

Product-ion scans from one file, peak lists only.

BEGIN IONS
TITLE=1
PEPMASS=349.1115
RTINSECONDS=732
269.155 60
349.111 100
END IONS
